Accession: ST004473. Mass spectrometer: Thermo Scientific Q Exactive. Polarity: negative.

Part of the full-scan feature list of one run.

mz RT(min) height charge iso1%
74.025 16.41 4.4e5 1 5
96.934 16.41 2.4e5 - -
96.939 16.42 7.8e5 - -
74.025 16.44 4.5e5 - -
254.913 16.45 9.5e5 - -
96.939 16.47 7.4e5 - -
74.025 16.49 4.2e5 - -
97.000 16.49 7.6e5 - -
96.940 16.51 6.6e5 - -
97.006 16.53 2.5e5 - -
96.999 16.54 2.5e5 - -
97.000 16.56 7.3e5 - -
74.025 16.56 4.3e5 1 5
96.939 16.58 6.8e5 - -
97.006 16.58 2.4e5 - -
97.000 16.63 6.7e5 - -
74.025 16.63 4.4e5 - -
252.924 16.65 2.7e5 - -
314.880 16.65 3.0e5 - -
97.000 16.66 6.6e5 - -
95.980 16.67 3.7e5 - -
274.873 16.68 3.5e5 - -
96.939 16.70 6.4e5 - -
96.939 16.72 6.1e5 - -
74.025 16.72 4.3e5 - -
156.005 16.74 3.2e5 - -
97.000 16.74 6.1e5 - -
272.884 16.74 2.6e5 - -
194.906 16.75 1.4e6 - -
76.970 16.76 3.2e5 - -
195.906 16.76 2.4e5 1 14
141.070 16.77 3.7e5 - -
96.940 16.78 5.0e5 - -
140.963 16.78 4.2e5 - -
156.998 16.79 4.7e5 - -
235.954 16.79 3.3e5 - -
119.017 16.79 1.4e6 - -
156.001 16.80 7.1e5 - -
97.000 16.80 5.6e5 - -
74.025 16.81 4.1e5 - -
96.977 16.81 2.3e5 - -
100.986 16.82 5.0e5 - -
116.973 16.82 3.4e5 - -
115.040 16.82 1.1e6 - -
98.974 16.83 3.3e5 - -
120.035 16.83 5.0e5 - -
122.033 16.83 2.5e5 - -
116.973 16.85 6.7e5 - -
83.025 16.85 4.8e5 - -
144.975 16.85 4.6e5 - -
141.082 16.85 7.7e5 - -
73.029 16.85 4.4e5 - -
118.041 16.85 2.2e5 - -
96.939 16.86 4.4e5 - -
176.984 16.87 1.6e6 - -
100.986 16.87 7.9e5 - -
298.932 16.87 6.7e5 - -
179.976 16.87 3.2e5 - -
126.905 16.88 1.6e6 - -
162.960 16.88 6.8e5 - -
97.000 16.88 3.7e5 - -
220.945 16.88 2.6e5 - -
380.935 16.89 4.5e5 - -
240.947 16.89 3.6e5 - -
188.939 16.89 2.7e5 - -
228.932 16.89 2.7e5 - -
158.939 16.90 2.9e5 - -
98.974 16.90 2.9e5 - -
116.929 16.91 1.7e6 - -
96.999 16.91 2.9e5 - -
330.964 16.91 2.4e5 - -
276.950 16.91 2.4e5 - -
299.006 16.91 2.3e5 - -
172.958 16.91 1.4e6 - -
156.998 16.91 4.9e5 - -
96.977 16.91 2.1e5 - -
106.041 16.92 9.7e5 - -
270.943 16.92 9.3e5 - -
200.955 16.92 8.3e5 - -
100.010 16.92 5.0e5 - -
74.024 16.92 4.4e5 - -
180.931 16.92 2.6e5 - -
302.948 16.92 2.5e5 - -
402.917 16.92 2.3e5 - -
352.946 16.92 1.1e6 - -
154.947 16.92 3.5e5 - -
181.089 16.92 2.6e5 - -
262.955 16.93 7.2e5 - -
258.987 16.93 6.3e5 - -
304.940 16.93 5.7e5 - -
310.935 16.93 3.6e5 - -
235.954 16.93 2.4e5 - -
216.060 16.93 2.4e5 - -
335.082 16.93 2.2e5 - -
281.108 16.93 2.2e5 - -
101.981 16.93 7.4e5 - -
154.062 16.93 6.1e5 - -
248.986 16.93 2.2e5 - -
96.977 16.93 2.2e5 - -
232.979 16.94 4.0e5 - -
